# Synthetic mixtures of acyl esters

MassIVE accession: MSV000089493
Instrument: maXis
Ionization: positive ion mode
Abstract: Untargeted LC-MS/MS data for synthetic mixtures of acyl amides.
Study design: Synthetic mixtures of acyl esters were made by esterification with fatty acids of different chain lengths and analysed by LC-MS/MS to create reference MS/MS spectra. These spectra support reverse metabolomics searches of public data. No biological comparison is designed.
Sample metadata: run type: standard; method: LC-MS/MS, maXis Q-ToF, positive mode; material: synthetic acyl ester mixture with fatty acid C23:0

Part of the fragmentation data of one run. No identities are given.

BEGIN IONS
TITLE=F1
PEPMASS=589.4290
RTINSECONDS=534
181.0850 4
197.0797 5
209.0775 4
211.1007 5
587.3701 5
587.4152 7
589.4285 100
END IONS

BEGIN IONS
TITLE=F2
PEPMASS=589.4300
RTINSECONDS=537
459.4341 4
587.3901 5
587.4559 5
589.4279 100
END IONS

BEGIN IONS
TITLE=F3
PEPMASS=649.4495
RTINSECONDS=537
177.0851 6
181.0827 7
197.0791 6
308.2933 37
309.3049 8
310.3061 11
329.1538 8
367.1859 7
647.4376 18
649.4466 100
END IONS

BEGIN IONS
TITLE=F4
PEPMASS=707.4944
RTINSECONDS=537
193.0848 6
197.0779 7
267.1176 6
296.1600 7
321.1591 6
353.1992 8
705.4363 6
705.4732 8
707.4926 100
END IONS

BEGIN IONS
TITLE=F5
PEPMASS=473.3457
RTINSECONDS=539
183.0621 4
407.2056 3
471.2228 3
471.2965 5
473.3457 100
END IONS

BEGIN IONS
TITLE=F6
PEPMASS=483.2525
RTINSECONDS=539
163.0725 43
181.0833 94
193.0804 38
195.0975 50
209.0757 28
223.0956 29
237.1096 100
253.1388 45
255.1230 54
267.1234 42
295.1492 51
335.1836 39
481.2389 55
481.2779 35
483.2559 42
END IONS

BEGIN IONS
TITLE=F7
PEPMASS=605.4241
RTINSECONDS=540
177.0867 7
349.1638 4
401.3092 4
603.2917 7
603.3634 8
603.4168 17
603.4576 8
605.4205 100
END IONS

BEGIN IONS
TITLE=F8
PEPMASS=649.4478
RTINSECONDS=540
193.0810 5
197.0827 5
223.0911 5
265.1010 5
307.1506 5
308.2944 21
309.2953 8
310.3097 12
646.6074 5
647.3695 6
647.4302 7
649.4529 100
END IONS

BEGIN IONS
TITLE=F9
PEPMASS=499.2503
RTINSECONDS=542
179.1019 45
181.0828 100
193.0802 35
195.0999 41
209.0780 67
237.1092 60
277.1432 48
293.1718 35
295.1118 31
497.2751 49
END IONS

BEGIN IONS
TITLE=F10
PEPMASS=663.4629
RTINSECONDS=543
177.0898 4
179.0651 4
237.1142 4
320.1959 4
325.1625 4
661.3463 7
661.4518 8
663.4665 100
END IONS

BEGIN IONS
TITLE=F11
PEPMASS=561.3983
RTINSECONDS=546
195.0986 4
559.3873 7
561.3941 100
END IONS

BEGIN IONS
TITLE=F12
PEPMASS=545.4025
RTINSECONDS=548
195.1076 4
543.2816 3
543.3871 5
545.4006 100
END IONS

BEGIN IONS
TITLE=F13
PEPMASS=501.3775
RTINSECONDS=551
195.0950 4
197.0762 6
221.1102 4
255.1261 8
295.1534 13
499.3750 6
501.3772 100
END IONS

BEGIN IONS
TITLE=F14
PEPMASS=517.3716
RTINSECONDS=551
183.0603 3
255.1179 3
515.3242 4
515.3607 11
515.4383 4
517.3714 100
END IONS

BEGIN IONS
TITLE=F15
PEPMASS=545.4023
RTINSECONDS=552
195.1015 4
209.0820 3
543.3961 5
545.4022 100
END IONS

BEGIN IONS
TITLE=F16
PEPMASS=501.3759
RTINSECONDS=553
180.0730 4
222.1228 3
239.1293 3
253.1409 3
255.1205 5
296.1548 3
501.3764 100
END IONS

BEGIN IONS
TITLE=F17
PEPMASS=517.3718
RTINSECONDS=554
193.0828 4
237.1120 6
515.3576 11
515.4482 4
517.3711 100
END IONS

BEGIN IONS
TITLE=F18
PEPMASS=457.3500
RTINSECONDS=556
181.0834 5
195.0986 4
197.0771 4
209.0811 5
267.1198 7
295.1553 4
455.3362 7
457.3490 100
END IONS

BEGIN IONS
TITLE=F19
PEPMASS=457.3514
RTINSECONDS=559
181.0833 4
197.0756 5
255.1199 5
455.2750 4
457.3510 100
END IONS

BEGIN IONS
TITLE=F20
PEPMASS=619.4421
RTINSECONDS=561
181.0840 3
197.0806 3
282.2776 4
293.1787 4
313.1669 2
323.1439 2
329.1571 3
349.2024 2
477.9857 2
540.0026 4
617.4189 3
619.4413 100
END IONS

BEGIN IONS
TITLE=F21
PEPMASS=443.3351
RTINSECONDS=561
181.0839 6
183.0626 4
221.1102 2
253.1379 2
255.1241 2
441.2850 2
443.3356 100
END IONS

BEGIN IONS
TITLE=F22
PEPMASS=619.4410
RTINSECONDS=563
195.0988 6
205.1985 3
221.0761 3
294.1395 3
295.1518 5
307.1531 4
329.1535 6
476.0060 3
540.0085 5
558.0217 4
617.4301 7
619.4385 100
END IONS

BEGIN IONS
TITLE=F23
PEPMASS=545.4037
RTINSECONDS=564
179.0675 3
197.0772 4
209.0737 3
249.1084 3
353.2016 3
530.3584 3
543.3446 3
543.4022 5
545.4014 100
END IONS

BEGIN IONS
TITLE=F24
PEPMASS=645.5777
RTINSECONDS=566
224.0940 3
255.1213 3
285.1244 3
339.1778 4
349.1954 4
645.5774 100
END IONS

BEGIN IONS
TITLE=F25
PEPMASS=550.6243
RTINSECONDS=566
179.0659 3
193.0861 3
197.0775 3
223.0944 8
235.1312 5
253.1015 4
298.3498 4
547.3805 6
550.6264 100
END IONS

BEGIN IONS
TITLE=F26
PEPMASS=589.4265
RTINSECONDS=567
237.1056 3
329.1562 6
587.4171 4
587.4691 5
587.5270 4
589.4252 100
END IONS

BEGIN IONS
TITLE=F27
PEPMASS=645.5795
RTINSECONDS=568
183.0612 3
197.0785 4
209.0798 3
251.1228 3
329.1587 3
603.5216 3
643.2986 3
643.5283 4
645.5806 100
END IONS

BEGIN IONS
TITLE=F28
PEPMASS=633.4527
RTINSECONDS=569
197.0759 9
209.0797 6
253.1034 5
329.1571 9
631.5118 7
631.5662 6
633.4550 100
END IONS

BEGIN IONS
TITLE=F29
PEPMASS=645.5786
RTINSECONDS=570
181.0850 2
197.0800 2
207.1019 2
209.0767 2
329.1589 4
341.1532 3
643.5060 2
645.5798 100
END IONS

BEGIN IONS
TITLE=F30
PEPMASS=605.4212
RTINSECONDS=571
193.0841 5
295.1467 5
307.1524 6
603.3953 7
605.4216 100
END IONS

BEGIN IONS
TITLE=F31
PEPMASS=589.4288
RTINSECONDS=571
237.1101 4
277.1399 4
345.1641 3
445.3410 3
587.3588 3
587.4118 4
587.5480 4
589.4279 100
END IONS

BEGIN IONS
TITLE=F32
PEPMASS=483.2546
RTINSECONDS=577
164.0771 54
181.0838 100
221.1102 52
237.1110 97
251.1244 65
253.1051 53
267.1168 70
311.1418 50
423.1960 80
481.2011 70
END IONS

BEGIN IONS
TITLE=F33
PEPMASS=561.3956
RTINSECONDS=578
303.1503 4
559.2875 3
559.3904 13
561.3945 100
END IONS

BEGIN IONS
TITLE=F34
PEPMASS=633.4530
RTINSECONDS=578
183.0646 6
195.1012 5
209.0789 7
291.1488 5
329.1507 7
631.3359 9
633.4540 100
END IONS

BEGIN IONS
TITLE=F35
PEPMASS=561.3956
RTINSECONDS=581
181.0801 4
209.0762 4
275.1282 4
559.3871 15
561.3977 100
END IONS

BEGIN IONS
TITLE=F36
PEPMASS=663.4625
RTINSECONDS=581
195.0981 4
249.1032 4
293.1348 4
323.1396 4
337.1614 5
661.4521 8
663.4654 100
END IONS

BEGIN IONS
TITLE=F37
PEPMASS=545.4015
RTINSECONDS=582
543.2892 5
543.3876 5
545.3990 100
END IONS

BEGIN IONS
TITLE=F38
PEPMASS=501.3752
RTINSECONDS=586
181.0836 4
237.1077 5
309.1284 3
311.1430 4
499.3065 4
501.3769 100
END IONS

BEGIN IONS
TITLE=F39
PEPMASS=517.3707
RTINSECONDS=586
195.0956 4
209.0836 3
235.1018 3
237.1081 3
251.1319 3
515.3726 7
515.4473 4
517.3697 100
END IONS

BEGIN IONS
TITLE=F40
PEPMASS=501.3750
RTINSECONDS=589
181.0811 4
251.1245 5
295.1490 4
296.1486 3
501.3747 100
END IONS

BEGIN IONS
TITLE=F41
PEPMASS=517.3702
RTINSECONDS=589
179.0661 5
181.0831 4
255.1189 4
515.3613 11
515.4443 4
517.3703 100
END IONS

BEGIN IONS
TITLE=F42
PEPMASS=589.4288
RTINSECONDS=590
181.0832 4
197.0765 6
235.1269 4
325.1655 5
329.1588 4
587.3935 6
587.4322 10
589.4286 100
END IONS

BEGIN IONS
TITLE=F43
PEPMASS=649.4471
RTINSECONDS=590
209.0782 7
245.2199 6
253.1042 5
263.1271 5
263.2363 15
307.1495 6
328.3171 6
647.4271 7
647.4733 6
649.4471 100
END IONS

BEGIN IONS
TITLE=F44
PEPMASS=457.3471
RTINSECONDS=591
193.0836 4
261.1310 4
455.2497 4
457.3498 100
END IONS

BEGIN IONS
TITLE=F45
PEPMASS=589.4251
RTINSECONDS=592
177.0860 5
193.0791 5
249.1112 5
329.1625 6
589.4250 100
END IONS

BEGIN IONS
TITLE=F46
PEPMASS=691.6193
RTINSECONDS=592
195.0972 7
309.1303 7
329.1576 5
691.6191 100
END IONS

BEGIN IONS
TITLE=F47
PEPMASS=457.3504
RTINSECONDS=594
179.0678 4
209.0813 4
382.1390 3
457.3490 100
END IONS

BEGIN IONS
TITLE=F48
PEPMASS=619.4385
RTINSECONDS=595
197.0808 4
221.1126 3
235.1313 4
305.1327 3
457.9763 3
540.0031 5
617.3964 4
619.4369 100
END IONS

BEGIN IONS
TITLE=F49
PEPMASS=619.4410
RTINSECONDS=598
197.0860 3
209.0816 4
329.1577 3
540.0045 5
617.4401 4
619.4387 100
END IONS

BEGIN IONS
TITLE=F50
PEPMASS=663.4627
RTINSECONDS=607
163.1541 4
193.0802 4
223.2038 4
233.1123 4
247.2403 6
265.2515 13
661.4496 8
663.4639 100
END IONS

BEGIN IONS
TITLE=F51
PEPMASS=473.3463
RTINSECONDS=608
179.0716 4
237.1086 3
471.3304 5
473.3457 100
END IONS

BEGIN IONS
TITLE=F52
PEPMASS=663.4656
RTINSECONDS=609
195.1809 4
205.1974 4
247.2424 13
248.2463 7
265.2527 11
327.3308 6
329.1562 5
661.5014 5
663.4657 100
END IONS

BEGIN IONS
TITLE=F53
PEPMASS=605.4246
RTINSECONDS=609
181.0909 5
237.1127 4
603.4090 14
605.4229 100
END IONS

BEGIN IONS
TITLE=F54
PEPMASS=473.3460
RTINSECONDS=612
153.0531 4
209.0797 5
267.1234 4
471.2592 4
471.3514 8
473.3452 100
END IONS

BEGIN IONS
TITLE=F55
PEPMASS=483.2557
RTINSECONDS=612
181.0827 58
195.0984 53
221.1149 59
236.1364 51
237.1090 59
265.1345 64
309.1279 48
481.2772 50
483.2617 100
END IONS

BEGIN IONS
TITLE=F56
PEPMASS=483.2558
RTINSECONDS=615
165.0519 49
181.0843 93
183.0685 47
209.0736 47
221.1121 41
223.0933 61
235.1301 42
237.1084 100
253.1038 42
295.1528 61
309.1704 45
331.1974 49
353.1946 44
483.2510 58
END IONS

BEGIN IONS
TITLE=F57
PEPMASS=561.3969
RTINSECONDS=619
197.0785 4
255.1277 4
559.3744 9
559.4366 5
561.3973 100
END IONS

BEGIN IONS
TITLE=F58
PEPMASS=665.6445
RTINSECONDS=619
149.1328 10
153.1278 5
157.1213 4
163.0764 5
171.1372 4
193.0816 7
197.0799 5
239.0921 4
247.2406 10
265.2541 14
283.2642 5
293.1727 5
295.1471 4
323.1508 4
339.3208 6
363.1609 4
663.4647 100
END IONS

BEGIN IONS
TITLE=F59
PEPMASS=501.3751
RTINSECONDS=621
179.1011 3
181.0825 6
195.0988 4
223.0982 3
501.3754 100
END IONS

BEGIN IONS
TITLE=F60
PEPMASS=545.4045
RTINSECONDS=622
195.0995 3
221.1170 3
543.4381 5
545.4016 100
END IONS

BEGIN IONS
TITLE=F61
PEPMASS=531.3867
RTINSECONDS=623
275.1634 2
529.2634 3
529.3424 4
529.3757 4
529.4234 2
531.3875 100
END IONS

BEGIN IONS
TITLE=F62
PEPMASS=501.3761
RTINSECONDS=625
163.0709 5
181.0841 6
499.2654 3
501.3772 100
END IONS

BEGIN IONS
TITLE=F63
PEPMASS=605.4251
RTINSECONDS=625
181.0837 5
221.1103 5
223.0927 4
237.1103 4
603.3516 4
603.3998 12
605.4256 100
END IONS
